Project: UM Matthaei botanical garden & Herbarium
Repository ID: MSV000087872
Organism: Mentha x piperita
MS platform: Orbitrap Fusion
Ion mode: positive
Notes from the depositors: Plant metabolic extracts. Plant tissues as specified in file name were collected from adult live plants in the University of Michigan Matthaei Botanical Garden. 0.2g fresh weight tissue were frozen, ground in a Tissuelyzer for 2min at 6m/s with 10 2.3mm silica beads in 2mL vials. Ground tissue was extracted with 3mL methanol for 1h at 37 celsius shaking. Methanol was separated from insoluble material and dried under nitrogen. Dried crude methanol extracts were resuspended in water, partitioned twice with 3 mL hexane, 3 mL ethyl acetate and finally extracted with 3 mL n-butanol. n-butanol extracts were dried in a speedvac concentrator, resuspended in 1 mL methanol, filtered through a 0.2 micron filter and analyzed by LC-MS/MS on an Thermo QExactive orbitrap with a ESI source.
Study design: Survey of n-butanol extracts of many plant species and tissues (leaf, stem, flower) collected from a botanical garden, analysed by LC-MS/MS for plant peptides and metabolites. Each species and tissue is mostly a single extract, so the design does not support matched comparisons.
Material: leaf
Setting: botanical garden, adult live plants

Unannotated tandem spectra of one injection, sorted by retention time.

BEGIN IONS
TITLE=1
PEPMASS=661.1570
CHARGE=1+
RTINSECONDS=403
509.145 100
213.040 33
661.154 17
211.024 12
153.018 11
493.114 8
298.122 7
323.092 6
299.127 6
165.055 6
483.128 5
491.135 5
535.125 4
334.049 4
349.071 3
229.034 3
494.124 3
334.008 2
END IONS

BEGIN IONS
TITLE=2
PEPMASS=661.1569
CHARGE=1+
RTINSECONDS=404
509.145 100
213.040 34
661.155 15
211.024 14
153.019 9
334.016 9
493.111 9
323.091 9
334.056 8
298.120 7
491.135 6
299.126 5
564.370 5
380.680 4
165.055 4
297.107 4
94.010 4
297.072 4
388.835 4
78.079 3
END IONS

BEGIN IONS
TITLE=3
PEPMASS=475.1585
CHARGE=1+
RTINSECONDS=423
205.011 100
339.105 81
475.158 14
177.089 9
457.149 9
163.040 6
207.099 5
83.022 4
59.001 3
END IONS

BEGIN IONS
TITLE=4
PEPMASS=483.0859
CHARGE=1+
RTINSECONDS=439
442.059 100
401.034 39
433.022 27
415.012 18
373.038 17
161.060 12
460.069 11
483.086 10
399.988 10
419.044 9
335.180 7
282.954 5
417.998 5
437.054 4
256.975 4
389.034 3
405.027 3
298.949 3
232.974 3
407.045 3
214.963 3
311.259 2
END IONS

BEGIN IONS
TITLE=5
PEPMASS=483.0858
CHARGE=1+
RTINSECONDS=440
442.059 100
483.086 34
401.035 32
433.023 23
311.258 22
415.012 17
373.038 16
161.060 15
460.069 12
421.252 10
399.990 7
419.044 7
335.181 6
282.954 5
417.997 5
153.018 4
284.969 4
152.079 4
389.033 3
169.047 3
437.054 3
439.228 3
END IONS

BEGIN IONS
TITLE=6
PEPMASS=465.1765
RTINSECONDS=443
191.070 100
373.092 16
311.259 10
419.170 9
345.097 7
289.060 7
331.081 6
287.055 4
288.058 4
313.071 4
303.086 3
155.010 3
END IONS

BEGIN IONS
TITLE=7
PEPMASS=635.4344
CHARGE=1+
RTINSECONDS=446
177.089 100
223.130 87
207.099 44
253.141 40
179.104 33
193.120 32
239.125 24
163.073 22
255.156 9
209.115 8
285.168 6
325.199 5
131.107 5
369.227 5
59.050 4
89.060 4
251.127 4
339.215 3
133.086 3
334.014 3
297.170 3
405.846 3
END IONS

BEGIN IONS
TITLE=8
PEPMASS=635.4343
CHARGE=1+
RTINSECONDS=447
177.089 100
223.131 93
207.099 43
253.141 39
179.104 35
193.120 30
163.073 23
239.125 18
209.115 10
131.107 6
255.156 5
251.125 4
269.173 4
285.167 4
325.199 4
339.215 3
269.136 3
59.050 3
369.224 3
293.174 3
355.212 2
END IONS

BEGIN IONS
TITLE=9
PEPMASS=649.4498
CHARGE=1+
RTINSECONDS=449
223.130 100
177.089 93
253.141 63
207.099 53
193.120 35
299.183 10
269.172 9
131.107 6
369.225 5
283.152 4
59.050 4
251.124 3
339.215 2
END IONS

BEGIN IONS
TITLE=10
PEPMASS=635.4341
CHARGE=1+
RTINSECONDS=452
177.089 100
223.130 88
207.099 50
253.141 35
193.120 32
179.104 29
163.073 22
239.125 15
209.115 10
131.107 7
59.050 4
369.225 4
325.200 4
255.157 4
293.173 4
285.167 3
339.215 3
251.125 3
571.330 3
269.171 3
297.167 3
269.136 3
END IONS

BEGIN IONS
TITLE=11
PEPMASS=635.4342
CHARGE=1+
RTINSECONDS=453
177.088 100
223.130 82
207.099 47
253.141 36
193.120 34
179.104 26
163.073 23
239.125 15
209.115 12
571.327 10
530.304 9
369.225 6
131.107 5
325.199 5
553.311 5
251.125 4
59.050 4
255.157 3
339.217 3
297.168 3
293.172 3
285.167 3
END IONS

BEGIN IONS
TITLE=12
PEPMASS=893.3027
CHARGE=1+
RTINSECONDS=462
605.241 100
545.219 61
893.304 55
861.274 47
833.285 25
573.212 16
697.231 14
725.228 13
490.237 12
508.248 12
547.237 9
746.345 8
529.222 7
384.085 7
670.366 6
260.032 5
755.205 4
681.236 4
142.176 4
181.121 4
176.219 4
END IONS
